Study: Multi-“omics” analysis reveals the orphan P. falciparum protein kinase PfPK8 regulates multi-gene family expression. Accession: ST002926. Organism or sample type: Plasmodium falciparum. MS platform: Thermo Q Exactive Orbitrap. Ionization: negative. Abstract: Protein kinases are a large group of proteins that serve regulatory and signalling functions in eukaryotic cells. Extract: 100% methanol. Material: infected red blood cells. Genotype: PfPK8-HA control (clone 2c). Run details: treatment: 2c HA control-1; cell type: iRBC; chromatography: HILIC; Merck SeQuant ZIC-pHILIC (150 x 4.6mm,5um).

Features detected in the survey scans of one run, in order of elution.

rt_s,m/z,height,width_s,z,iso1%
855,1107.256,6.8e4,4,-,-
855,152.002,5.8e4,6,-,-
855,1135.219,5.4e4,7,-,-
855,344.099,5.1e4,6,-,-
855,1250.304,5.1e4,4,-,-
855,185.155,5.0e4,7,-,-
857,242.052,3.1e5,12,-,-
857,468.130,1.4e5,13,-,-
857,180.060,1.3e5,14,-,-
857,149.045,1.3e5,14,-,-
857,489.142,1.0e5,12,-,-
857,800.172,1.0e5,9,-,-
857,341.120,7.8e4,6,-,-
857,149.009,6.0e4,11,-,-
857,277.033,5.9e4,8,-,-
857,171.067,5.5e4,6,-,-
857,312.094,5.3e4,7,-,-
857,99.045,5.1e4,19,-,-
857,310.115,2.3e5,7,-,-
857,389.131,1.2e5,9,-,-
857,325.184,8.8e4,7,-,-
857,453.335,6.1e4,10,-,-
857,125.025,5.8e4,20,-,-
857,201.113,5.4e4,8,-,-
857,242.079,5.0e4,7,-,-
858,298.115,2.7e5,10,1,9
858,348.092,2.1e5,9,-,-
858,515.329,1.1e5,28,-,-
858,258.038,1.1e5,8,-,-
858,489.303,8.2e4,16,-,-
858,713.474,8.2e4,7,-,-
858,517.164,7.3e4,11,-,-
858,141.017,6.5e4,9,-,-
858,602.164,6.5e4,5,-,-
858,831.138,6.3e4,5,-,-
858,367.105,6.1e4,8,-,-
858,153.092,5.8e4,9,-,-
858,321.087,5.2e4,11,-,-
859,401.015,4.8e5,11,1,13
859,273.073,1.4e5,11,-,-
859,274.105,1.3e5,13,-,-
859,166.023,1.2e5,22,-,-
859,116.929,1.0e5,6,-,-
859,250.093,9.9e4,11,-,-
859,497.094,9.7e4,9,-,-
859,488.309,6.8e4,7,-,-
859,213.017,6.5e4,6,-,-
859,142.051,5.5e4,8,-,-
859,679.505,5.1e4,11,-,-
859,185.082,5.0e4,8,-,-
860,174.041,2.2e5,11,-,-
860,475.112,2.2e5,14,1,13
860,165.040,9.6e4,13,-,-
860,132.868,8.7e4,10,-,-
860,386.131,6.8e4,7,-,-
860,197.022,6.3e4,9,-,-
860,127.898,6.0e4,6,-,-
860,491.082,5.4e4,7,-,-
860,584.367,5.3e4,4,-,-
861,112.979,1.6e5,8,-,-
861,640.140,1.4e5,9,-,-
861,256.095,1.4e5,10,-,-
861,257.151,1.2e5,32,-,-
861,741.500,6.0e4,10,-,-
861,135.945,5.0e4,8,-,-
862,563.180,1.5e5,12,-,-
862,421.114,6.2e4,16,-,-
862,242.140,5.6e4,27,-,-
862,343.126,5.5e4,17,-,-
863,168.028,5.3e5,21,-,-
863,572.184,1.1e5,7,-,-
863,744.555,8.9e4,12,-,-
863,193.072,7.6e4,21,-,-
863,810.159,6.4e4,8,-,-
863,372.103,5.9e4,7,-,-
864,314.136,2.9e5,11,-,-
864,350.121,1.2e5,12,-,-
864,561.254,7.9e4,9,-,-
864,213.186,7.3e4,8,-,-
865,185.057,5.0e5,13,-,-
865,476.165,2.1e5,13,-,-
865,128.045,1.4e5,8,-,-
865,244.023,8.9e4,6,-,-
866,316.085,3.6e5,14,1,19
866,353.037,8.9e4,7,-,-
866,484.115,8.8e4,13,-,-
866,789.550,6.6e4,14,-,-
867,329.112,3.4e5,16,1,10
867,357.134,2.6e5,15,-,-
868,129.019,1.3e5,23,-,-
868,88.040,1.1e5,15,-,-
868,241.217,9.5e4,15,-,-
868,592.066,8.7e4,9,-,-
868,632.174,8.0e4,18,-,-
868,311.169,8.0e4,6,-,-
868,242.187,7.7e4,8,-,-
868,504.197,7.4e4,6,-,-
869,112.977,2.7e5,13,-,-
869,571.237,1.4e5,11,-,-
869,863.568,1.2e5,29,1,62
870,331.057,4.8e5,14,1,6
870,94.980,3.7e5,28,-,-
870,570.084,2.7e5,11,1,27
870,337.065,2.5e5,16,-,-
870,416.130,2.3e5,9,-,-
870,558.065,2.0e5,11,-,-
870,217.083,2.0e5,11,-,-
870,386.238,1.8e5,26,-,-
870,301.966,1.7e5,12,-,-
870,370.234,1.4e5,30,-,-
870,147.062,1.0e5,7,-,-
870,554.181,8.9e4,4,-,-
870,146.002,7.8e4,8,-,-
870,143.072,7.7e4,27,-,-
870,316.069,7.0e4,12,-,-
871,146.020,1.9e5,12,-,-
871,103.059,1.3e5,10,-,-
871,260.089,1.2e5,13,-,-
871,184.002,1.0e5,20,-,-
871,375.116,9.4e4,9,-,-
871,441.041,8.5e4,11,-,-
871,186.026,5.6e4,9,-,-
872,188.068,5.2e5,11,-,-
872,825.554,2.8e5,18,1,29
872,288.084,1.9e5,9,-,-
872,495.196,1.2e5,8,-,-
872,128.045,1.1e5,7,-,-
872,202.036,8.3e4,8,-,-
872,498.147,8.0e4,13,-,-
872,183.971,6.7e4,10,-,-
872,432.100,6.5e4,9,-,-
873,245.971,1.4e5,8,-,-
873,116.929,1.1e5,4,-,-
873,105.936,1.0e5,11,-,-
873,430.160,9.0e4,14,-,-
873,247.103,7.8e4,11,-,-
873,132.868,6.7e4,9,-,-
873,237.091,6.5e4,11,-,-
873,438.111,6.5e4,9,-,-
873,679.504,5.2e4,6,-,-
873,559.069,5.0e4,6,-,-
874,88.040,3.8e5,6,-,-
874,308.099,1.1e5,11,-,-
874,372.222,1.0e5,30,-,-
874,457.169,7.5e4,12,-,-
874,228.051,6.4e4,5,-,-
874,176.936,5.2e4,9,-,-
875,269.076,1.9e5,11,-,-
875,130.062,1.6e5,11,-,-
875,453.103,1.3e5,9,-,-
875,134.865,6.3e4,21,-,-
875,228.124,6.2e4,10,-,-
875,152.018,5.6e4,7,-,-
875,357.104,5.1e4,9,-,-
876,273.038,4.4e5,9,-,-
876,348.092,2.3e5,7,-,-
876,304.060,7.4e4,12,-,-
876,279.084,7.1e4,5,-,-
876,272.054,6.8e4,9,-,-
876,185.082,5.2e4,11,-,-
876,103.004,5.1e4,5,-,-
876,713.475,5.0e4,9,-,-
877,301.066,5.0e5,7,1,10
877,318.060,3.6e5,8,-,-
877,112.993,2.7e5,14,-,-
877,340.042,1.3e5,7,-,-
877,317.040,9.6e4,6,-,-
877,540.054,5.3e4,9,-,-
878,215.033,4.7e5,10,1,5
878,810.535,4.1e5,8,1,60
878,487.306,1.6e5,10,1,47
878,419.108,1.5e5,8,-,-
878,259.057,1.1e5,9,-,-
878,334.126,9.9e4,9,-,-
878,267.072,9.6e4,12,-,-
878,429.059,7.9e4,8,-,-
878,323.098,5.5e4,6,-,-
878,871.570,5.4e4,6,-,-
878,310.126,5.4e4,6,-,-
878,228.081,5.1e4,6,-,-
878,645.403,5.1e4,6,-,-
878,193.065,2.9e5,12,-,-
878,132.014,2.4e5,3,-,-
878,131.035,2.1e5,44,-,-
878,478.092,1.7e5,7,-,-
878,87.009,1.0e5,15,-,-
878,343.118,9.1e4,7,-,-
878,309.081,8.9e4,7,-,-
878,486.113,8.4e4,6,-,-
878,141.017,7.9e4,8,-,-
878,849.513,6.4e4,5,1,62
878,483.185,5.7e4,10,-,-
879,417.163,5.1e5,12,1,19
879,359.119,4.5e5,10,1,13
879,326.026,2.9e5,6,-,-
879,154.012,2.9e5,12,-,-
879,112.977,2.7e5,26,-,-
879,313.098,1.6e5,11,1,30
879,439.088,9.1e4,7,-,-
879,269.089,8.8e4,12,-,-
